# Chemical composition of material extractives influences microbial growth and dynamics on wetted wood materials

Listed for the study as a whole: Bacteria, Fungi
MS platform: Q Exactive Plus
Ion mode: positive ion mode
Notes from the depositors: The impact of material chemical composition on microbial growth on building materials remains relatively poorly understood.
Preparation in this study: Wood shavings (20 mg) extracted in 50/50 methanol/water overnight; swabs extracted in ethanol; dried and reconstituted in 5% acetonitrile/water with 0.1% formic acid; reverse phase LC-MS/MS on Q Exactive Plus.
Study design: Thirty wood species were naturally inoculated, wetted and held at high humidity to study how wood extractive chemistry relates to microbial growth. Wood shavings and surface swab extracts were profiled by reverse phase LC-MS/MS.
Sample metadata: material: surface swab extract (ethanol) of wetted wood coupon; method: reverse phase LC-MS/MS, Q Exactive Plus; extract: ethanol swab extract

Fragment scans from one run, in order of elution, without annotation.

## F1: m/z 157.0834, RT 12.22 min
> 157.0833  100
> 115.9641  3
> 153.7262  2
> 137.8280  2
> 75.6416  2
> 53.4076  2

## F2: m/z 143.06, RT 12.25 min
> 143.0635  100
> 69.0446  53
> 75.0259  20
> 61.0073  11
> 110.8745  9
> 82.9365  8
> 70.0125  8
> 57.0079  6

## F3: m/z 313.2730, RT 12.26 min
> 91.0542  100
> 149.0230  40
> 313.2734  11
> 57.0700  4
> 95.0852  3
> 170.8324  3
> 109.1007  3
> 258.9032  3
> 218.0955  3
> 81.0697  3
> 92.0573  3
> 69.0694  2
> 245.8127  2
> 79.9975  2

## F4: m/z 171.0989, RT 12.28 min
> 171.0992  100
> 89.0705  22
> 72.0442  8
> 66.0183  4

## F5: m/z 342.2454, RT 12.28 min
> 75.0260  100
> 301.1411  68
> 117.0731  24
> 93.0365  9
> 109.8834  5
> 168.1727  5
> 76.0585  5
> 107.8784  4
> 109.1014  4

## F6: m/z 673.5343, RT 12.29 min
> 75.0260  100
> 117.0728  28
> 286.2190  20
> 328.2647  9
> 304.2289  8
> 93.0365  7
> 89.0415  4

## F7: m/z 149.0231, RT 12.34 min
> 149.0232  100
> 73.0648  96
> 59.0493  61
> 121.0286  9
> 105.9539  5
> 106.9569  4
> 80.0323  4
> 136.8178  4
> 80.0222  3

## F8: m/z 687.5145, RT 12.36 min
> 75.0259  100
> 117.0732  34
> 286.2194  15
> 93.0364  6
> 226.1810  6
> 289.1688  4
> 250.8295  4
> 521.3596  4
> 79.8869  4
> 51.0778  3
> 50.0523  3

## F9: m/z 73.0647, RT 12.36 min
> 73.0647  100
> 57.1807  47
> 63.2203  45

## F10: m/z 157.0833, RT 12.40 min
> 157.0833  100
> 115.9640  7
> 102.0908  3
> 80.0314  2
> 100.8833  2
> 101.1051  1

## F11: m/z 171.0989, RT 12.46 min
> 171.0990  100
> 72.0443  11
> 114.8595  6
> 77.9523  5

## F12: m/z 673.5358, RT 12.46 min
> 75.0259  100
> 117.0727  33
> 286.2188  20
> 304.2278  10
> 328.2651  8
> 93.0364  5
> 89.0414  2

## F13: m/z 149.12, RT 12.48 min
> 73.0647  100
> 59.0493  56
> 121.0284  12
> 145.0885  6

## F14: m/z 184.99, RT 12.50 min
> 167.0996  100
> 143.0633  71
> 69.0447  24
> 75.0259  24
> 169.0789  9
> 99.9692  3
> 168.1024  2

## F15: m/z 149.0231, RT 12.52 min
> 73.0647  100
> 149.0229  68
> 59.0493  67
> 121.0282  8
> 106.9569  5
> 105.9543  5
> 119.8836  5

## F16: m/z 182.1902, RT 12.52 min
> 182.1902  100
> 98.9839  11
> 113.9632  8
> 141.9583  3
> 127.0149  2
> 126.8464  2
> 98.9613  2
> 150.8538  2
> 147.9187  2
> 115.1414  2
> 168.8902  2
> 75.0270  2

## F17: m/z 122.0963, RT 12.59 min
> 122.0963  100
> 116.8452  2
> 85.9140  2
> 64.0401  2
> 99.8580  2

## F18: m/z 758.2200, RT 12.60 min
> 281.0506  100
> 149.0446  80
> 73.0467  52
> 299.0609  49
> 221.0842  48
> 341.0169  26
> 225.0425  21
> 359.0281  19
> 344.9758  14
> 239.0943  12
> 282.0494  11
> 355.0690  10
> 167.0552  10
> 285.0089  10

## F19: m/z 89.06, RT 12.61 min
> 72.0807  100
> 72.0442  87
> 70.0652  71
> 50.0762  45
> 63.9795  45
> 60.9923  43

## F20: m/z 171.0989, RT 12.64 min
> 171.0990  100
> 89.0710  14
> 109.0644  6
> 150.9275  6
> 53.0202  5
> 52.0432  5

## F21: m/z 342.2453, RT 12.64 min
> 75.0260  100
> 301.1416  36
> 117.0728  17
> 256.2082  6
> 93.0363  6
> 300.1971  4
> 145.8967  4
> 134.9365  4
> 95.0852  4
> 62.9002  4
> 67.9459  4
> 64.0304  3

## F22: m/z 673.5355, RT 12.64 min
> 75.0259  100
> 117.0727  35
> 286.2188  19
> 304.2295  11
> 328.2637  9
> 93.0364  9
> 89.0415  2

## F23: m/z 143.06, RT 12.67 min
> 143.0634  100
> 69.0446  33
> 75.0259  10
> 101.0861  7
> 76.9401  6

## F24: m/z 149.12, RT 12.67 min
> 73.0647  100
> 59.0493  64
> 121.0281  11

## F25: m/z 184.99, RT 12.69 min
> 167.0995  100
> 143.0634  61
> 75.0260  21
> 69.0447  20
> 169.0795  9
> 99.9689  2
> 168.1016  2

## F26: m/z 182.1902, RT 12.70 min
> 182.1902  100
> 113.9635  12
> 98.9840  4
> 141.9837  3
> 141.9589  3
> 143.1633  3

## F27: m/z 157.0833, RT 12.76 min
> 157.0834  100
> 115.1141  3
> 148.2229  3
> 115.9639  3
> 135.7264  3
> 151.4666  2
> 120.6189  2
> 51.5693  2
> 50.5847  2

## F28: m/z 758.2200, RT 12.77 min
> 281.0506  100
> 149.0447  80
> 73.0467  53
> 221.0840  52
> 299.0613  51
> 341.0170  32
> 225.0427  23
> 359.0276  20
> 282.0514  17
> 239.0943  13
> 355.0683  11
> 285.0095  11
> 344.9763  11
> 167.0553  10

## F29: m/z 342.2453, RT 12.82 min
> 75.0260  100
> 301.1406  61
> 117.0729  19
> 93.0365  12
> 95.0853  11
> 81.0696  8
> 256.2091  6
> 109.1009  6
> 245.0771  6
> 261.7162  5
> 197.9100  5
> 155.9778  4
> 89.9605  4
> 79.9621  4

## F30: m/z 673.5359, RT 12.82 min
> 75.0260  100
> 117.0728  28
> 286.2185  19
> 328.2663  9
> 304.2307  7
> 93.0366  6
> 89.0415  2

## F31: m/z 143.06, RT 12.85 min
> 143.0634  100
> 69.0447  58
> 86.6628  10
> 103.2873  9
> 76.4897  8
> 50.1498  7
> 50.3155  7
> 63.5219  7

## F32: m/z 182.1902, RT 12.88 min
> 182.1902  100
> 98.9842  12
> 63.9290  2

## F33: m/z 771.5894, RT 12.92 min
> 360.2370  100
> 149.0446  52
> 328.2670  14
> 286.2173  11
> 361.2396  7
> 167.0551  5
> 75.0255  5
> 656.8098  5
> 411.0783  4
> 570.9099  4
> 548.3998  4
> 86.8766  3

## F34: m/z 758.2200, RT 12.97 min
> 281.0506  100
> 149.0447  85
> 73.0467  56
> 299.0612  52
> 221.0840  51
> 341.0168  36
> 225.0426  24
> 359.0276  21
> 282.0512  16
> 285.0093  13
> 355.0687  13
> 344.9755  12
> 239.0943  11
> 167.0552  10

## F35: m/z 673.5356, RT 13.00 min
> 75.0260  100
> 117.0729  29
> 286.2191  19
> 328.2647  9
> 304.2290  9
> 93.0364  6
> 287.2222  3
> 89.0412  3

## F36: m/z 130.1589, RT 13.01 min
> 130.1588  100
> 113.9635  27
> 89.0593  20
> 73.0647  8
> 75.0260  7
> 67.0462  4

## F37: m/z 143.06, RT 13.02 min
> 143.0634  100
> 69.0447  37
> 75.0260  23
> 69.0304  6
> 106.1417  5

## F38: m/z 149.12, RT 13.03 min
> 73.0647  100
> 59.0493  62
> 121.0283  9
> 106.9277  6
> 120.0430  5
> 67.9549  5

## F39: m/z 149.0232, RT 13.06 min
> 149.0230  100
> 73.0647  70
> 59.0494  41
> 121.0283  27
> 80.8864  5

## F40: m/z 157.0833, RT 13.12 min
> 157.0833  100
> 73.0645  2
> 102.0914  2
> 63.9253  2
> 59.8925  2

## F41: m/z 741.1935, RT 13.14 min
> 281.0510  100
> 149.0448  83
> 73.0467  52
> 299.0616  52
> 221.0845  35
> 341.0189  31
> 344.9777  16
> 225.0429  13
> 359.0286  12
> 282.0493  10
> 579.5695  9
> 329.9645  9
> 164.9376  8
> 167.0548  8

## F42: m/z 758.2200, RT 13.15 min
> 281.0505  100
> 149.0446  74
> 73.0467  52
> 299.0610  49
> 221.0840  47
> 341.0165  32
> 225.0425  21
> 359.0274  19
> 355.0684  12
> 344.9750  11
> 285.0091  11
> 282.0507  11
> 239.0944  10
> 167.0550  9

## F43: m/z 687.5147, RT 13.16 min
> 75.0261  100
> 117.0730  30
> 286.2203  13
> 328.2650  7
> 301.3554  4
> 93.0367  4
> 140.0001  3

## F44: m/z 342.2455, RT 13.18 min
> 75.0260  100
> 301.1406  44
> 117.0737  10
> 190.9758  9
> 328.0558  8
> 264.8900  7

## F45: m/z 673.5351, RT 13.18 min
> 75.0260  100
> 117.0728  31
> 286.2187  22
> 304.2297  9
> 328.2655  8
> 93.0365  5

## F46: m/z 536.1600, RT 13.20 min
> 281.0508  100
> 149.0448  61
> 299.0613  44
> 73.0467  20
> 344.9760  17
> 221.0843  12
> 326.9655  6
> 223.0635  5
> 282.0497  5
> 167.0558  5
> 341.0162  4
> 247.0254  3
> 523.6587  2
> 209.2246  2

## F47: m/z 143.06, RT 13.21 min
> 143.0634  100
> 69.0445  28
> 75.0260  15
> 56.9210  9
> 55.9188  9

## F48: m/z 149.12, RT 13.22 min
> 73.0647  100
> 59.0493  53
> 121.0284  7

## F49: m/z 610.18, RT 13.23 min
> 73.0467  100
> 221.0837  91
> 285.0091  77
> 355.0681  74
> 281.0493  45
> 268.9775  39
> 149.0445  37
> 299.0613  21
> 239.0948  20
> 91.0570  6
> 356.0677  6
> 286.0095  6
> 167.0554  5
> 411.8743  5

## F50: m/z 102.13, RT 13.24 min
> 102.1277  100
> 59.0604  18
> 74.0964  13
> 58.0652  8
> 72.0807  5

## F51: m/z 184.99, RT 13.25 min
> 167.0997  100
> 143.0633  75
> 75.0260  25
> 69.0448  25
> 169.0786  10
> 117.9796  3
> 168.1012  3
> 99.9688  3

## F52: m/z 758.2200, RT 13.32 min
> 281.0506  100
> 149.0447  80
> 73.0467  55
> 221.0840  52
> 299.0612  51
> 341.0168  35
> 225.0426  23
> 359.0277  19
> 344.9755  14
> 355.0687  12
> 285.0093  12
> 239.0946  10
> 282.0514  10
> 167.0551  8

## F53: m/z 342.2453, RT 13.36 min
> 75.0260  100
> 301.1400  62
> 117.0730  15
> 226.1795  8
> 143.1059  8
> 143.0034  7
> 159.0925  7
> 86.1085  6
> 51.9155  5

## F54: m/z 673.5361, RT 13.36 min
> 75.0260  100
> 117.0729  32
> 286.2193  22
> 328.2661  9
> 304.2298  9
> 93.0366  7
> 89.0416  3

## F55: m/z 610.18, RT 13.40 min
> 73.0468  100
> 355.0688  76
> 221.0842  70
> 285.0095  66
> 149.0449  41
> 281.0511  38
> 268.9774  36
> 299.0607  17
> 239.0941  10
> 356.0703  8
> 91.0570  7
> 344.9749  6
> 326.9665  5
> 465.7210  5

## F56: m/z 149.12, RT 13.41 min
> 73.0647  100
> 59.0493  47
> 121.0282  14
> 79.9719  7
> 93.9138  6

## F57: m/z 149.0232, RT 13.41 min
> 149.0232  100
> 73.0646  47
> 59.0492  38
> 121.0285  9

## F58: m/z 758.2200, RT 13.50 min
> 281.0504  100
> 149.0446  75
> 73.0467  52
> 221.0839  49
> 299.0610  45
> 341.0166  32
> 225.0424  24
> 359.0269  20
> 355.0686  12
> 344.9755  12
> 285.0090  12
> 239.0945  11
> 282.0509  10
> 167.0550  8

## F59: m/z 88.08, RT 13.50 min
> 70.0650  100
> 52.0392  17

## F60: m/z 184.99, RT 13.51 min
> 167.0998  100
> 143.0634  68
> 75.0261  29
> 69.0448  22
> 169.0791  4
> 144.0643  2
> 168.1010  2

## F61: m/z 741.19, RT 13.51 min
> 149.0447  100
> 281.0502  98
> 73.0467  67
> 299.0617  55
> 221.0840  25
> 344.9763  13
> 341.0178  11
> 282.0532  9
> 285.0086  8
> 639.9955  8
> 320.0974  8
> 457.3463  7
> 209.7831  6
> 119.0139  6

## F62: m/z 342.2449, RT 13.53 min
> 75.0260  100
> 301.1413  45
> 117.0727  17
> 302.1440  6
> 256.2086  5
> 214.8281  4
> 76.0253  3

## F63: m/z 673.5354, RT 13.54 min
> 75.0260  100
> 117.0729  30
> 286.2190  20
> 328.2643  10
> 304.2294  9
> 93.0365  6
> 89.0412  3

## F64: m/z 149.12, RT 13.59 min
> 73.0647  100
> 59.0493  44
> 121.0286  10
> 62.9889  5

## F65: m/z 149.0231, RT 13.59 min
> 149.0229  100
> 73.0647  96
> 59.0493  50
> 121.0286  8
> 80.0344  8
> 71.9976  7
> 120.0152  6

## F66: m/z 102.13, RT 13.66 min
> 102.1276  100
> 59.0605  27
> 74.0962  7
> 58.0653  4

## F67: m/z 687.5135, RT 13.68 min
> 75.0260  100
> 117.0729  34
> 286.2198  12
> 226.1799  8
> 516.4688  6
> 611.5820  6
> 93.0366  5
> 101.0159  5
> 163.8569  5
> 102.9746  5
> 77.9716  5

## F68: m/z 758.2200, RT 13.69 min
> 281.0504  100
> 149.0446  79
> 73.0467  55
> 221.0840  49
> 299.0610  48
> 341.0169  33
> 225.0424  24
> 359.0273  20
> 285.0090  13
> 344.9751  13
> 282.0510  13
> 239.0944  12
> 355.0687  11
> 167.0551  9

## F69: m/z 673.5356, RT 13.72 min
> 75.0260  100
> 117.0728  34
> 286.2192  20
> 328.2648  9
> 304.2299  7
> 93.0365  6

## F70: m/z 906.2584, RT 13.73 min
> 221.0842  100
> 149.0449  79
> 73.0467  77
> 341.0171  77
> 355.0687  62
> 281.0508  59
> 285.0099  54
> 359.0272  47
> 225.0427  45
> 299.0612  30
> 239.0954  20
> 268.9784  18
> 227.0225  15
> 342.0167  12

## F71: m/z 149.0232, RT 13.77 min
> 73.0648  100
> 149.0237  76
> 59.0494  60
> 105.9538  7
> 104.0960  7
> 121.0280  7
> 96.0344  7
> 143.0971  7

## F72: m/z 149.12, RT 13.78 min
> 73.0647  100
> 59.0493  66
> 121.0284  37
> 103.8959  7
> 87.9515  6
> 59.0117  5
> 63.0909  5

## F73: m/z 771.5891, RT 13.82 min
> 360.2374  100
> 149.0449  46
> 361.2418  13
> 328.2659  11
> 286.2192  5
> 75.0259  3
> 167.0546  3
> 151.0238  3
> 323.2149  3
> 345.8518  3
> 87.9259  3
> 77.0356  2
> 242.0548  2
> 117.0731  2

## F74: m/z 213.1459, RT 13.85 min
> 213.1458  100
> 171.0997  12
> 157.2066  5
> 59.9599  5
> 71.0768  5

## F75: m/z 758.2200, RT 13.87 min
> 281.0509  100
> 149.0449  79
> 73.0468  55
> 299.0615  53
> 221.0843  52
> 341.0171  38
> 359.0280  25
> 225.0429  24
> 344.9758  15
> 355.0691  13
> 282.0514  13
> 239.0946  13
> 285.0103  12
> 167.0552  10

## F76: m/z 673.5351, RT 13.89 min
> 75.0260  100
> 117.0729  31
> 286.2199  19
> 304.2289  10
> 328.2667  9
> 93.0363  6
> 89.0416  3

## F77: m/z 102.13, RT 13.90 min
> 102.1276  100
> 59.0606  21
> 74.0963  15
> 58.0653  6

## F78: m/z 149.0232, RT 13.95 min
> 149.0231  100
> 73.0647  74
> 59.0493  42
> 121.0281  11
> 142.0559  5

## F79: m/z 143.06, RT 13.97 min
> 143.0634  100
> 69.0446  42
> 53.4034  10
> 126.2376  10
> 89.5652  10
> 64.4504  8
> 65.0049  8

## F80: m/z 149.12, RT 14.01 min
> 73.0646  100
> 59.0493  58
> 121.0282  11
> 136.1641  5
> 139.0157  4
> 59.9249  4
> 71.0216  4

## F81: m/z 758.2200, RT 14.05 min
> 281.0506  100
> 149.0447  75
> 73.0467  56
> 299.0613  55
> 221.0841  52
> 341.0168  34
> 225.0425  25
> 359.0269  22
> 344.9758  15
> 282.0520  15
> 355.0680  14
> 285.0096  14
> 167.0552  11
> 239.0945  11

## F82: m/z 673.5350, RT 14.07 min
> 75.0260  100
> 117.0729  30
> 286.2189  19
> 328.2663  10
> 304.2302  7
> 93.0365  6

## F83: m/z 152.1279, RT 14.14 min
> 115.9639  100
> 78.9988  50
> 88.0040  42
> 117.9593  34
> 73.0646  25
> 138.9798  22
> 79.9966  19
> 133.9745  19
> 100.0140  19
> 89.0018  18
> 83.9966  17
> 89.0595  15
> 91.0088  15
> 135.1014  9

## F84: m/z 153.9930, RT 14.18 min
> 117.9594  100
> 101.0107  49
> 89.0018  45
> 79.9966  40
> 112.9665  37
> 71.9400  33
> 135.9700  23
> 92.0056  23
> 119.9571  23
> 90.0010  16
> 140.9751  10
> 84.9940  9
> 80.9953  6
> 109.1015  6

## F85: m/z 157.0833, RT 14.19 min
> 157.0832  100
> 115.9639  79
> 74.9374  23
> 127.9642  2
> 97.9530  2
> 102.0908  2
> 79.8798  2

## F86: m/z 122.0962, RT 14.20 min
> 70.0126  100
> 61.0075  80
> 122.0963  74
> 79.0177  35
> 56.9650  33
> 86.0255  5
> 77.0201  5

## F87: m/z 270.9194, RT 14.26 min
> 189.1497  100
> 198.1552  39
> 137.0601  35
> 230.2094  21
> 207.1621  17
> 113.0405  15

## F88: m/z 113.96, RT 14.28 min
> 82.0137  100
> 71.0291  99
> 62.0239  82
> 53.0188  22
> 78.0367  20
> 79.0542  17
> 73.0648  14
> 69.0697  13
> 96.0805  11
> 72.9369  9
> 100.0243  9
> 69.0314  9
> 83.0144  4
> 67.0216  3

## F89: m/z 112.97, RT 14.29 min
> 89.0021  100
> 79.9963  28
> 96.0804  26
> 71.9400  23
> 90.0006  22
> 81.9954  16
> 79.0540  14
> 99.9482  14
> 72.9906  13
> 97.1185  12

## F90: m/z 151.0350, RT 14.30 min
> 115.9639  100
> 78.9989  60
> 88.0041  48
> 138.9799  26
> 133.9745  17
> 83.9967  15
> 69.9936  10
> 98.9613  9
> 113.9636  8
> 111.0201  7
> 95.0119  5
> 73.0648  5
> 110.0086  4
> 129.9795  4

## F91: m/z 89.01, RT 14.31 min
> 72.0443  100
> 70.0650  46
> 72.0807  19
